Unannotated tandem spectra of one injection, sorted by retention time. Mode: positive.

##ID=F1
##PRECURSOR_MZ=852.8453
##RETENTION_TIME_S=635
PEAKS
(579.524) 100
(578.522) 92
(552.507) 72
(553.509) 72
(577.519) 42
(551.503) 34
(835.766) 5
(580.535) 5
(581.540) 4
(550.491) 4
//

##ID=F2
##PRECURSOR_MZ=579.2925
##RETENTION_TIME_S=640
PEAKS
(301.142) 100
(579.296) 14
//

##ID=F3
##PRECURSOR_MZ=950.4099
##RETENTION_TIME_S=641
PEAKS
(950.407) 100
(645.946) 61
(613.892) 24
(644.939) 4
(651.545) 4
(890.720) 4
(827.856) 4
(646.961) 3
(605.551) 3
(890.758) 3
//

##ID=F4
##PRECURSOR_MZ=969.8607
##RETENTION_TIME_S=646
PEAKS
(969.868) 100
(884.776) 36
(952.837) 5
(670.587) 4
(669.580) 4
(911.806) 3
(909.771) 3
(592.541) 3
(682.595) 3
(909.806) 3
//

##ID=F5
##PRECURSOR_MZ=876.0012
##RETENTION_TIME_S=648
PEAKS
(577.518) 100
(603.534) 51
(576.535) 19
(575.536) 8
(604.540) 6
(858.800) 4
(590.564) 4
(575.499) 4
//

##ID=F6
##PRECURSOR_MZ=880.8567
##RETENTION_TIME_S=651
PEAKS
(579.529) 100
(607.559) 85
(578.523) 72
(581.542) 69
(580.539) 64
(606.555) 64
(577.520) 22
(605.549) 16
(88.112) 8
(551.503) 4
//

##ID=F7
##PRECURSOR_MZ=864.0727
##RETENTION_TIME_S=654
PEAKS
(564.543) 100
(590.559) 88
(563.539) 58
(589.555) 42
(846.799) 24
(578.523) 22
(565.547) 11
(604.539) 10
(591.564) 10
(577.521) 9
//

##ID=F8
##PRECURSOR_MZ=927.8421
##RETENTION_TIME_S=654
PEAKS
(927.833) 100
(842.764) 32
(867.783) 6
(910.826) 5
(869.781) 3
(910.791) 3
(627.531) 3
(654.568) 3
(549.522) 3
(550.525) 2
//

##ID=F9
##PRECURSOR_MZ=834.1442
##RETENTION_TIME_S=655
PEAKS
(577.518) 100
(551.503) 19
(549.486) 14
(563.533) 5
(240.266) 4
(561.524) 4
//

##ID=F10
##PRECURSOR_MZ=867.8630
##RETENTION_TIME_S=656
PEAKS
(580.538) 100
(579.535) 63
(865.014) 3
//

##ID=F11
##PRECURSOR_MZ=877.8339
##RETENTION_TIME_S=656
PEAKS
(877.824) 100
(578.523) 28
(577.521) 16
(604.540) 15
(603.534) 7
(59.063) 6
(860.777) 1
(579.531) 1
(605.548) 1
//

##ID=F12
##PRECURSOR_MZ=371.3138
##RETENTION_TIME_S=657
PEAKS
(371.319) 100
(129.053) 66
(241.181) 37
(259.192) 32
(162.137) 25
(288.281) 24
(149.126) 24
(111.042) 22
(245.226) 20
(147.067) 19
//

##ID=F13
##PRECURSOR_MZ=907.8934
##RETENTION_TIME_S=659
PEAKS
(606.555) 100
(634.586) 89
(608.570) 74
(605.551) 58
(633.582) 45
(607.567) 41
(578.523) 41
(577.520) 25
(552.508) 22
(580.538) 18
//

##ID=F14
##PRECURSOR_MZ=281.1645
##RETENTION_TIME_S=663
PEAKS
(151.028) 100
(150.026) 73
(149.023) 51
(281.166) 23
(207.091) 18
(206.090) 8
(121.029) 4
(205.087) 3
(122.031) 3
//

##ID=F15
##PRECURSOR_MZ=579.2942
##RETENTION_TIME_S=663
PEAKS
(301.142) 100
(579.293) 15
//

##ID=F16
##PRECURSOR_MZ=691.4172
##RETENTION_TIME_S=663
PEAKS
(413.267) 100
(691.417) 31
(301.140) 29
//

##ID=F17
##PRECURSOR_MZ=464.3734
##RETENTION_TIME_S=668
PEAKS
(464.370) 100
(74.098) 41
(88.111) 9
(447.354) 7
(447.103) 3
(89.116) 3
(309.195) 2
(301.140) 2
(227.003) 2
(215.122) 2
//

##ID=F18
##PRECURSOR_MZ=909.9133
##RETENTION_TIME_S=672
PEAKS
(636.602) 100
(635.597) 42
(552.506) 40
(551.501) 28
(608.572) 25
(607.562) 14
(580.536) 8
(579.539) 5
(664.639) 4
(524.470) 3
//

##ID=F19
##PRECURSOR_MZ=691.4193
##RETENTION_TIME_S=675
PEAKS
(413.265) 100
(301.141) 32
(691.418) 29
//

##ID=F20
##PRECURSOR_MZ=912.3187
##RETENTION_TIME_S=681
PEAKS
(830.727) 100
(912.314) 23
(829.730) 9
(613.572) 5
(608.868) 4
(838.828) 3
//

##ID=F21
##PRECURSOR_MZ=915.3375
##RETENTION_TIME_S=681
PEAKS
(830.724) 100
(915.326) 99
(611.879) 25
(610.874) 23
(612.886) 16
(855.750) 8
(829.726) 6
(613.891) 6
(857.754) 4
//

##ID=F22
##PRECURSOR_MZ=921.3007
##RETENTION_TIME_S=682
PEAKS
(921.300) 100
(647.625) 23
(648.625) 15
(646.625) 12
(88.113) 8
(621.611) 6
(904.866) 5
(615.893) 4
(645.619) 3
(903.871) 3
//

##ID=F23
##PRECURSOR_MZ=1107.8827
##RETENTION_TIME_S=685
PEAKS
(829.725) 100
(1107.880) 36
(552.505) 4
(301.140) 4
(834.767) 3
(578.517) 3
//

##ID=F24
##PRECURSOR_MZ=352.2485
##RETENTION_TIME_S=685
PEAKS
(74.097) 100
(352.249) 39
//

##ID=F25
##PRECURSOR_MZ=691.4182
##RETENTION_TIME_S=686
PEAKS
(413.266) 100
(691.417) 34
(301.141) 30
//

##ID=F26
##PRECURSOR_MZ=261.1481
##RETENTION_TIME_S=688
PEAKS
(98.976) 100
(242.971) 73
(141.003) 56
(160.037) 48
(177.061) 42
(139.998) 41
(200.927) 40
(158.995) 36
(159.034) 34
(142.035) 33
//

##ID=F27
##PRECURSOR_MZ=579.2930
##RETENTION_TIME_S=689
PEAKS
(301.141) 100
(579.292) 16
//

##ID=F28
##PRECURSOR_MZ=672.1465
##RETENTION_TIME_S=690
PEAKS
(672.145) 100
(574.484) 19
(552.505) 16
(123.117) 2
(655.486) 2
(655.528) 2
(636.116) 2
(635.609) 2
(573.476) 1
(636.084) 1
//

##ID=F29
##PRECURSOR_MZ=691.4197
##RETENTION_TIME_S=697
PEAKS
(413.265) 100
(691.417) 34
(301.140) 32
//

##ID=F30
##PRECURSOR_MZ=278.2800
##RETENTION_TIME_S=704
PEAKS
(149.023) 100
(205.085) 17
(158.012) 9
(98.975) 4
(121.028) 4
//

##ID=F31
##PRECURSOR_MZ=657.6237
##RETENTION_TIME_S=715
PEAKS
(657.628) 100
(592.377) 7
(622.423) 3
(310.045) 3
(621.083) 3
(440.383) 2
(309.043) 2
(640.434) 2
(621.579) 2
(537.523) 2
//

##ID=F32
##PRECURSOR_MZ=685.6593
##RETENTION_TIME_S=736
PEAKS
(685.660) 100
(649.110) 3
(391.286) 2
(649.619) 1
(123.116) 1
(683.450) 1
(467.404) 1
(468.413) 1
(149.023) 1
(279.160) 1
//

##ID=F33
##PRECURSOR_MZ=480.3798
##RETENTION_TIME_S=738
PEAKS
(88.113) 100
(89.116) 38
(167.993) 16
(462.252) 10
(90.119) 4
//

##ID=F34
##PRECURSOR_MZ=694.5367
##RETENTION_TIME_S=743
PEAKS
(579.536) 100
(694.539) 23
//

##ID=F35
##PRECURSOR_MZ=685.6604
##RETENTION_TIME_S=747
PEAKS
(685.660) 100
(649.116) 3
(649.618) 2
(123.116) 1
(391.285) 1
(683.477) 1
(468.415) 1
(587.495) 1
(279.156) 1
//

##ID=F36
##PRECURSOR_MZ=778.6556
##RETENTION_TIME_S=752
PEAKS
(743.628) 100
(778.657) 73
(473.327) 32
(221.044) 16
(693.453) 14
(761.628) 9
(725.614) 8
(489.318) 5
(461.304) 5
(715.414) 4
//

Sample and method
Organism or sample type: Mus musculus
Study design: Macrophages from wild type and RAGE knockout mice were left untreated or exposed to BSA control, palmitate plus oleate, or conditioned media from adipocytes treated with BSA or palmitate plus oleate. The study examines how fatty acids and genotype affect macrophage lipid levels, with 4 replicates per group.
Sample: material: macrophages; method: QTOF positive mode; treatment: adipocyte conditioned medium, palmitate + oleate; genotype: wild type
Project: Metabolomics Workbench ST000684 - GNPS - Effect of fatty acids on macrophage (wild type versus knockout) lipid levels
Accession: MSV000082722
